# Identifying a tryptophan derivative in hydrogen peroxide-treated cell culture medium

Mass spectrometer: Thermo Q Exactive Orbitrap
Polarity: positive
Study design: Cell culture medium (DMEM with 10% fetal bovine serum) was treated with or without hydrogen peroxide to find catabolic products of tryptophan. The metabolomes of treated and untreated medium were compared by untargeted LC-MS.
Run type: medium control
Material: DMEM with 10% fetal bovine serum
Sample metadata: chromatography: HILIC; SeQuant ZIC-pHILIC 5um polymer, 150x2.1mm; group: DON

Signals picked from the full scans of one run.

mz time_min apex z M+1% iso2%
211.9960 5.57 1.6e5 - - -
232.1536 5.57 9.3e4 - - -
128.1071 5.57 7.8e4 - - -
269.1598 5.57 7.7e4 1 12 -
212.0372 5.57 5.0e4 - - -
139.0752 5.57 4.8e4 - - -
154.0608 5.57 3.0e4 - - -
335.1049 5.59 6.4e4 1 23 -
189.1229 5.65 1.8e5 - - -
251.9880 5.65 4.7e4 - - -
156.1017 5.68 2.5e5 - - -
219.1333 5.68 9.9e4 1 7 -
75.0559 5.68 8.6e4 - - -
127.0503 5.68 2.9e4 - - -
249.0861 5.68 2.7e4 - - -
100.0397 5.77 1.9e5 - - -
186.0756 5.77 3.3e4 - - -
150.0778 5.79 4.1e4 - - -
121.0432 5.79 3.7e4 - - -
230.1491 5.79 3.1e4 - - -
202.1068 5.81 2.0e5 - - -
242.2218 5.81 3.0e4 - - -
97.0765 5.84 2.9e5 - - -
140.0817 5.84 2.8e5 - - -
137.0821 5.84 2.1e5 - - -
117.0660 5.84 1.8e5 - - -
136.0868 5.84 1.4e5 - - -
167.0924 5.84 1.2e5 - - -
163.0975 5.84 8.2e4 - - -
152.0815 5.84 8.1e4 - - -
179.0920 5.84 7.8e4 - - -
239.1478 5.84 6.7e4 - - -
128.0819 5.84 6.7e4 - - -
138.0661 5.84 6.7e4 - - -
149.0821 5.84 6.7e4 - - -
268.2372 5.84 6.4e4 - - -
175.0975 5.84 5.6e4 - - -
164.0927 5.84 5.4e4 - - -
115.0868 5.84 4.8e4 - - -
141.0770 5.84 4.7e4 - - -
165.0768 5.84 4.5e4 - - -
156.0767 5.84 4.4e4 - - -
138.1025 5.84 4.1e4 - - -
148.0868 5.84 4.0e4 - - -
181.1081 5.84 3.9e4 - - -
108.0559 5.84 3.9e4 - - -
183.0873 5.84 3.9e4 - - -
134.0712 5.84 3.2e4 - - -
153.0768 5.84 3.1e4 - - -
142.0974 5.84 2.6e4 - - -
107.0607 5.84 2.6e4 - - -
196.0091 5.86 9.9e4 - - -
215.1748 5.86 9.5e4 - - -
210.0756 5.86 3.9e4 - - -
150.0787 5.88 1.4e5 - - -
204.0861 5.88 8.1e4 - - -
220.0577 5.88 7.8e4 - - -
212.0387 5.88 6.8e4 - - -
479.1907 5.88 3.6e4 - - -
268.0233 5.88 3.5e4 - - -
165.1130 5.90 3.5e4 - - -
372.0768 5.93 3.3e4 - - -
138.0340 5.95 2.0e5 - - -
114.0552 5.95 7.1e4 - - -
194.9831 5.95 5.8e4 - - -
286.1750 5.95 3.5e4 - - -
145.0137 5.95 2.6e4 - - -
226.2270 5.97 1.2e5 - - -
260.1596 5.97 6.7e4 - - -
239.9803 5.99 2.7e5 - - -
192.9850 5.99 1.8e5 - - -
386.9281 5.99 4.6e4 - - -
270.1031 5.99 4.2e4 - - -
197.9623 5.99 3.1e4 - - -
88.0221 6.01 3.1e5 - - -
384.9300 6.01 7.4e4 - - -
90.0377 6.01 2.5e4 - - -
241.9785 6.03 9.5e4 - - -
402.1252 6.03 7.4e4 - - -
253.2459 6.03 4.5e4 - - -
91.0258 6.03 4.3e4 - - -
264.0809 6.03 4.1e4 - - -
220.0582 6.05 1.0e5 - - -
246.1135 6.05 4.7e4 - - -
201.0881 6.05 4.3e4 - - -
180.1015 6.05 3.0e4 - - -
232.1072 6.05 2.7e4 - - -
154.1645 6.05 2.6e4 - - -
305.0270 6.08 9.6e4 1 16 -
206.1049 6.10 1.1e5 - - -
200.0911 6.10 9.3e4 - - -
444.4034 6.10 3.0e4 - - -
383.1005 6.10 2.7e4 - - -
287.1127 6.10 2.6e4 - - -
252.2425 6.12 3.1e5 - - -
184.0964 6.12 7.8e4 - - -
97.0401 6.12 7.8e4 - - -
131.0637 6.12 6.2e4 - - -
261.2237 6.12 5.8e4 - - -
188.1024 6.12 2.8e4 - - -
135.0877 6.12 2.7e4 - - -
239.1382 6.14 1.6e5 - - -
306.1212 6.14 1.1e5 - - -
120.1020 6.14 1.1e5 - - -
261.1337 6.14 7.9e4 1 15 -
81.0453 6.14 7.2e4 - - -
198.0866 6.14 5.7e4 - - -
138.1276 6.14 5.7e4 - - -
176.0913 6.14 5.6e4 - - -
137.0759 6.14 5.1e4 - - -
134.1174 6.14 3.9e4 - - -
346.0726 6.14 3.4e4 - - -
172.1329 6.14 2.8e4 - - -
213.0937 6.14 2.6e4 - - -
124.0758 6.14 2.5e4 - - -
150.1446 6.16 1.9e5 1 11 -
155.0580 6.16 1.5e5 1 7 -
324.0903 6.16 7.7e4 - - -
288.0969 6.16 4.8e4 - - -
150.0119 6.16 3.9e4 - - -
353.1152 6.16 3.8e4 - - -
182.0556 6.16 3.8e4 - - -
88.0398 6.16 3.4e4 - - -
214.1542 6.16 2.6e4 - - -
145.0135 6.16 2.5e4 - - -
150.0780 6.19 1.8e5 - - -
220.1760 6.19 1.2e5 - - -
258.0729 6.19 1.0e5 - - -
198.0244 6.19 6.2e4 - - -
176.0427 6.19 5.2e4 - - -
396.9149 6.19 4.2e4 - - -
90.0555 6.19 4.1e4 - - -
239.1745 6.19 3.7e4 - - -
405.1982 6.19 3.4e4 - - -
391.9594 6.19 3.3e4 - - -
150.1460 6.21 3.1e5 1 7 -
257.0085 6.21 3.7e4 - - -
225.0685 6.23 7.4e4 - - -
151.1095 6.23 5.6e4 - - -
238.0167 6.23 2.7e4 - - -
154.0961 6.25 1.9e5 - - -
154.0267 6.25 1.9e5 1 7 -
106.0866 6.25 6.4e4 - - -
228.0890 6.25 6.3e4 - - -
112.0621 6.25 4.2e4 - - -
246.1440 6.25 2.8e4 - - -
173.1280 6.25 2.5e4 - - -
154.0257 6.27 2.0e5 1 7 -
215.1384 6.27 2.0e5 1 14 -
128.0706 6.27 1.7e5 - - -
400.8862 6.27 5.3e4 1 26 -
276.1254 6.27 2.8e4 - - -
290.1223 6.27 2.7e4 - - -
158.1173 6.30 2.9e5 1 7 -
212.0380 6.30 7.4e4 - - -
190.1431 6.30 3.4e4 - - -
322.9090 6.30 2.8e4 - - -
144.9501 6.30 2.7e4 - - -
328.1380 6.32 2.7e5 1 16 -
137.0587 6.32 2.7e5 - - -
111.0556 6.32 1.8e5 - - -
139.0501 6.32 8.3e4 - - -
129.0659 6.32 3.8e4 - - -
360.1470 6.32 3.7e4 - - -
261.1200 6.32 3.2e4 - - -
165.0755 6.34 1.9e5 - - -
219.0757 6.34 1.0e5 - - -
338.1651 6.34 6.5e4 - - -
137.0457 6.36 4.5e4 - - -
192.0510 6.36 3.7e4 - - -
125.0598 6.36 3.1e4 - - -
266.1013 6.36 2.8e4 - - -
182.1019 6.41 3.2e5 - - -
103.0394 6.41 3.9e4 - - -
191.0908 6.41 3.7e4 - - -
146.0810 6.43 2.3e5 - - -
142.0862 6.43 8.3e4 - - -
218.1380 6.43 7.5e4 - - -
255.1442 6.43 6.2e4 - - -
214.0328 6.43 4.2e4 - - -
96.0449 6.43 4.0e4 - - -
187.0572 6.43 3.0e4 - - -
87.0446 6.43 2.7e4 - - -
250.1276 6.45 6.2e4 - - -
166.0721 6.45 3.0e4 - - -
114.0440 6.45 2.9e4 - - -
218.0416 6.45 2.6e4 - - -
74.0607 6.50 2.0e5 - - -
350.1199 6.50 1.3e5 - - -
163.0729 6.52 1.6e5 - - -
144.0654 6.52 8.4e4 - - -
115.0635 6.52 4.3e4 - - -
141.0508 6.52 4.0e4 - - -
202.1544 6.52 3.9e4 - - -
84.0449 6.52 3.1e4 - - -
190.1544 6.52 2.9e4 - - -
175.1072 6.52 2.6e4 - - -
100.0397 6.55 1.3e5 - - -
300.1196 6.62 7.8e4 - - -
114.0445 6.62 3.7e4 - - -
145.0969 6.62 3.3e4 - - -
145.1334 6.65 1.1e5 - - -
229.2266 6.65 2.6e4 - - -
258.1690 6.67 1.2e5 - - -
187.1435 6.67 6.9e4 - - -
250.0418 6.67 4.2e4 - - -
113.0348 6.67 4.0e4 - - -
259.0679 6.67 3.5e4 - - -
120.0573 6.70 2.8e5 - - -
149.0593 6.70 2.3e5 - - -
176.0713 6.70 1.8e5 - - -
241.1537 6.70 1.4e5 - - -
229.1538 6.70 4.4e4 - - -
204.0860 6.72 3.1e4 - - -
186.0754 6.74 3.6e4 - - -
244.0626 6.76 1.4e5 - - -
201.0517 6.76 4.6e4 - - -
295.1508 6.76 3.8e4 - - -
241.2026 6.76 3.7e4 - - -
165.8268 6.76 3.7e4 - - -
189.0713 6.76 3.3e4 - - -
115.0504 6.76 3.3e4 - - -
302.1697 6.76 2.9e4 - - -
245.0759 6.76 2.8e4 - - -
301.1707 6.79 1.6e5 - - -
146.1173 6.79 9.9e4 - - -
119.0686 6.79 5.5e4 - - -
119.0728 6.79 5.5e4 - - -
215.0936 6.79 4.9e4 - - -
102.0467 6.79 4.9e4 - - -
212.2619 6.79 4.2e4 - - -
132.0523 6.79 3.5e4 - - -
170.0959 6.79 2.7e4 - - -
166.2018 6.81 3.0e5 1 11 -
120.0088 6.81 2.1e5 - - -
124.0852 6.81 1.6e5 - - -
120.1521 6.81 1.4e5 - - -
175.9852 6.81 1.4e5 - - -
217.1392 6.81 1.2e5 - - -
176.2396 6.81 1.0e5 - - -
211.9256 6.81 6.1e4 - - -
129.0242 6.81 5.2e4 - - -
292.0739 6.81 4.6e4 - - -
204.0415 6.81 4.4e4 - - -
115.0585 6.81 4.0e4 - - -
628.3167 6.81 3.8e4 - - -
129.1840 6.81 3.7e4 - - -
170.1172 6.81 3.1e4 - - -
205.1257 6.81 2.8e4 - - -
226.1929 6.81 2.8e4 - - -
168.0867 6.81 2.7e4 - - -
175.0676 6.81 2.5e4 - - -
144.0805 6.83 3.2e5 - - -
212.0384 6.83 1.8e5 - - -
331.1639 6.83 1.3e5 1 23 -
129.0777 6.83 1.3e5 - - -
140.0791 6.83 1.2e5 - - -
323.1526 6.83 7.4e4 - - -
148.9898 6.83 5.8e4 - - -
121.0648 6.83 5.4e4 - - -
103.0354 6.83 5.0e4 - - -
254.0899 6.83 4.2e4 - - -
137.0685 6.83 4.2e4 - - -
270.1077 6.83 3.4e4 - - -
461.6194 6.83 3.2e4 - - -
332.1094 6.83 2.9e4 - - -
279.2501 6.83 2.7e4 - - -
166.6756 6.83 2.6e4 - - -
156.8912 6.83 2.6e4 - - -
112.0871 6.85 3.1e5 - - -
305.1232 6.85 2.6e5 - - -
220.1172 6.85 2.3e5 - - -
101.0713 6.85 1.6e5 - - -
140.0814 6.85 1.3e5 - - -
162.9841 6.85 1.3e5 - - -
194.0840 6.85 1.2e5 - - -
276.1431 6.85 1.1e5 - - -
137.0817 6.85 9.7e4 - - -
268.1029 6.85 7.7e4 - - -
117.0660 6.85 6.3e4 - - -
148.0753 6.85 5.9e4 - - -
136.0867 6.85 5.8e4 - - -
128.0818 6.85 5.7e4 - - -
85.0765 6.85 5.6e4 - - -
182.0806 6.85 5.4e4 - - -
105.0701 6.85 5.3e4 - - -
353.1459 6.85 5.2e4 - - -
213.0931 6.85 5.1e4 - - -
152.0816 6.85 5.0e4 - - -
364.2678 6.85 4.9e4 - - -
226.0232 6.85 4.1e4 - - -
166.6804 6.85 3.9e4 - - -
165.4942 6.85 3.9e4 - - -
94.0455 6.85 3.9e4 - - -
163.0977 6.85 3.9e4 - - -
168.0682 6.85 3.5e4 - - -
161.1069 6.85 3.4e4 - - -
157.0793 6.85 3.4e4 - - -
74.0853 6.85 3.2e4 - - -
186.9363 6.85 2.9e4 - - -
165.4991 6.85 2.8e4 - - -
244.6475 6.85 2.8e4 - - -
190.0856 6.87 2.1e5 - - -
377.1726 6.87 1.8e5 1 19 -
212.1514 6.87 1.7e5 - - -
167.1276 6.87 1.3e5 - - -
158.0895 6.87 1.3e5 - - -
114.0729 6.87 1.1e5 - - -
152.1072 6.87 9.2e4 - - -
174.1062 6.87 7.7e4 - - -
387.1997 6.87 7.5e4 - - -
221.1164 6.87 6.9e4 - - -
93.0703 6.87 6.8e4 - - -
317.1388 6.87 5.3e4 - - -
194.1533 6.87 5.3e4 - - -
199.1158 6.87 5.1e4 - - -
286.0852 6.87 5.1e4 - - -
245.0589 6.87 5.0e4 - - -
421.1364 6.87 4.7e4 - - -
121.0284 6.87 4.6e4 - - -
177.1188 6.87 4.5e4 - - -
105.0661 6.87 4.5e4 - - -
467.1870 6.87 3.8e4 - - -
155.9945 6.87 3.8e4 - - -
442.2057 6.87 3.8e4 - - -
174.1122 6.87 3.6e4 - - -
369.1107 6.87 3.6e4 - - -
199.1685 6.87 3.5e4 - - -
212.2112 6.87 3.0e4 - - -
302.1223 6.87 2.9e4 - - -
404.2167 6.87 2.9e4 - - -
209.0680 6.87 2.9e4 - - -
246.1439 6.87 2.5e4 - - -
91.0547 6.89 2.0e5 - - -
212.0396 6.89 1.5e5 - - -
121.0779 6.89 1.5e5 - - -
220.0765 6.89 1.4e5 - - -
362.0846 6.89 1.4e5 - - -
126.0661 6.89 1.3e5 - - -
341.1912 6.89 9.8e4 - - -
210.0131 6.89 8.3e4 - - -
229.0576 6.89 5.3e4 - - -
191.0526 6.89 4.8e4 - - -
70.0657 6.89 4.3e4 - - -
110.0778 6.89 3.9e4 - - -
466.2268 6.89 3.6e4 - - -
259.0529 6.89 3.0e4 - - -
528.2403 6.89 2.8e4 - - -
204.1223 6.91 2.4e5 - - -
193.0941 6.91 1.2e5 - - -
198.0948 6.91 1.1e5 - - -
194.1169 6.91 5.6e4 - - -
397.1100 6.91 4.6e4 - - -
340.1515 6.91 4.3e4 - - -
98.0781 6.91 3.4e4 - - -
347.1337 6.91 3.2e4 - - -
904.7828 6.91 3.1e4 - - -
353.4286 6.91 3.0e4 - - -
319.0952 6.91 2.9e4 - - -
315.1572 6.91 2.7e4 - - -
279.2529 6.91 2.6e4 - - -
88.0220 6.91 2.5e4 - - -
212.1495 6.93 1.5e5 - - -
204.0050 6.93 1.2e5 - - -
205.1177 6.93 7.4e4 - - -
255.0459 6.93 4.2e4 - - -
159.1124 6.93 4.0e4 - - -
145.0839 6.93 3.1e4 - - -
284.1245 6.93 3.0e4 - - -
214.0637 6.95 1.1e5 - - -
235.0795 6.95 7.6e4 - - -
137.0457 6.98 7.2e4 - - -
213.0940 6.98 4.0e4 - - -
144.9501 6.98 2.6e4 - - -
269.1120 7.00 3.8e4 - - -
74.1085 7.00 2.6e4 - - -
208.1173 7.02 6.3e4 - - -
153.0706 7.02 3.6e4 - - -
396.9149 7.02 2.7e4 - - -
391.9593 7.02 2.7e4 - - -
148.0602 7.04 6.0e4 - - -
299.1090 7.04 2.9e4 - - -
228.0970 7.06 3.3e4 - - -
112.0508 7.08 1.6e5 - - -
159.0625 7.08 4.1e4 - - -
213.0726 7.08 2.6e4 - - -
128.9535 7.11 2.4e5 - - -
73.0766 7.13 1.0e5 - - -
132.0734 7.15 1.7e5 - - -
86.0606 7.17 2.1e5 - - -
139.1481 7.17 5.4e4 - - -
251.0669 7.17 3.5e4 - - -
155.0447 7.17 3.3e4 - - -
216.0573 7.20 5.8e4 - - -
124.0413 7.20 3.1e4 - - -
137.0265 7.20 2.6e4 - - -
235.0894 7.22 3.6e4 - - -
166.0970 7.22 2.6e4 - - -
212.0396 7.24 1.2e5 - - -
183.0869 7.24 1.1e5 - - -
